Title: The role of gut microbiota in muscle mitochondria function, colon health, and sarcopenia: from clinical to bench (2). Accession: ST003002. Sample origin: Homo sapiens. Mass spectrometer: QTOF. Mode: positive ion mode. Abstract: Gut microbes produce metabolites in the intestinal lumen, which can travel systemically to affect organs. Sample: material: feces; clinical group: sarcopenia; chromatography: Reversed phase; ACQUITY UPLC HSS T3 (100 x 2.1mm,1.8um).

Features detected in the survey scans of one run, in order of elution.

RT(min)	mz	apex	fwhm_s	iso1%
1.34	210.112	6.5e2	9	-
1.34	88.076	6.2e2	7	-
1.34	300.155	5.4e2	10	-
1.34	318.112	5.0e2	5	-
1.34	235.144	4.0e2	7	-
1.34	323.159	3.6e2	7	-
1.34	287.124	3.3e2	8	-
1.34	325.139	3.2e2	6	-
1.34	124.039	3.2e2	5	-
1.34	273.145	3.0e2	3	-
1.34	491.135	3.0e2	11	-
1.35	256.127	6.3e2	6	-
1.35	228.134	4.9e2	5	-
1.35	181.097	3.4e2	8	-
1.35	254.105	3.2e2	5	-
1.35	324.146	2.9e2	5	-
1.35	98.060	1.2e3	4	-
1.35	296.160	7.6e2	6	-
1.35	315.164	4.5e2	4	-
1.35	98.962	4.5e2	17	-
1.35	221.092	4.4e2	4	-
1.35	323.162	4.4e2	9	-
1.35	259.212	4.1e2	3	-
1.35	193.097	4.1e2	7	-
1.35	123.044	3.7e2	10	-
1.35	95.049	3.1e2	3	-
1.36	241.119	1.4e3	6	-
1.36	245.160	1.3e3	5	-
1.36	221.128	1.3e3	18	-
1.36	160.097	8.9e2	4	-
1.36	114.091	6.8e2	8	-
1.36	150.092	5.0e2	11	-
1.36	315.162	4.5e2	5	-
1.36	385.218	3.5e2	2	-
1.36	253.071	3.4e2	5	-
1.36	56.966	3.2e2	11	-
1.37	111.044	1.5e3	7	-
1.37	303.161	5.9e2	4	-
1.37	251.101	5.2e2	10	-
1.38	252.084	7.3e2	4	-
1.38	352.140	5.4e2	6	-
1.38	283.130	4.6e2	12	-
1.38	240.093	3.3e2	3	-
1.39	83.050	4.6e2	6	-
1.39	179.964	4.3e2	27	-
1.40	252.123	5.8e2	15	-
1.40	258.144	6.6e2	7	-
1.40	123.055	4.9e2	3	-
1.40	210.076	4.2e2	4	-
1.40	166.097	3.3e2	5	-
1.40	215.139	3.0e2	5	-
1.41	204.113	4.8e2	3	-
1.42	186.148	4.7e2	7	-
1.42	375.212	4.3e2	5	-
1.42	150.055	3.2e2	3	-
1.43	267.096	9.2e2	5	-
1.43	168.064	6.7e2	5	-
1.43	153.066	5.8e2	5	-
1.43	241.094	5.1e2	3	-
1.44	126.091	1.5e3	3	-
1.44	143.118	8.7e2	4	-
1.44	267.098	5.8e2	5	-
1.44	275.075	5.5e2	5	-
1.44	294.180	5.0e2	8	-
1.44	226.069	3.1e2	4	-
1.45	361.280	9.5e2	3	-
1.45	288.228	6.5e2	4	-
1.45	177.948	3.3e2	6	-
1.45	159.030	3.2e2	3	-
1.45	291.048	3.2e2	2	-
1.45	256.082	2.9e2	5	-
1.45	359.095	4.9e2	5	-
1.45	189.124	4.2e2	5	-
1.46	289.129	9.8e2	5	-
1.46	354.139	4.8e2	6	-
1.47	198.062	9.4e2	6	-
1.48	189.070	4.8e2	7	-
1.48	283.138	4.7e2	7	-
1.48	213.087	4.3e2	6	-
1.48	280.097	3.7e2	4	-
1.48	96.961	2.9e2	4	-
1.50	68.050	1.8e3	11	-
1.50	107.061	1.4e3	5	-
1.50	82.053	3.5e2	7	-
1.50	299.123	3.0e2	5	-
1.50	169.097	6.3e2	7	-
1.50	108.068	5.2e2	5	-
1.51	253.049	5.8e2	5	-
1.51	78.968	5.1e2	6	-
1.51	177.063	3.9e2	3	-
1.51	287.110	3.7e2	5	-
1.52	240.097	1.1e3	6	-
1.52	227.142	3.7e2	4	-
1.52	125.071	3.6e2	4	-
1.53	224.128	1.6e3	10	-
1.53	249.084	4.8e2	6	-
1.53	109.076	4.3e2	4	-
1.55	190.945	1.7e3	4	-
1.55	180.978	8.0e2	25	-
1.55	158.081	5.8e2	8	-
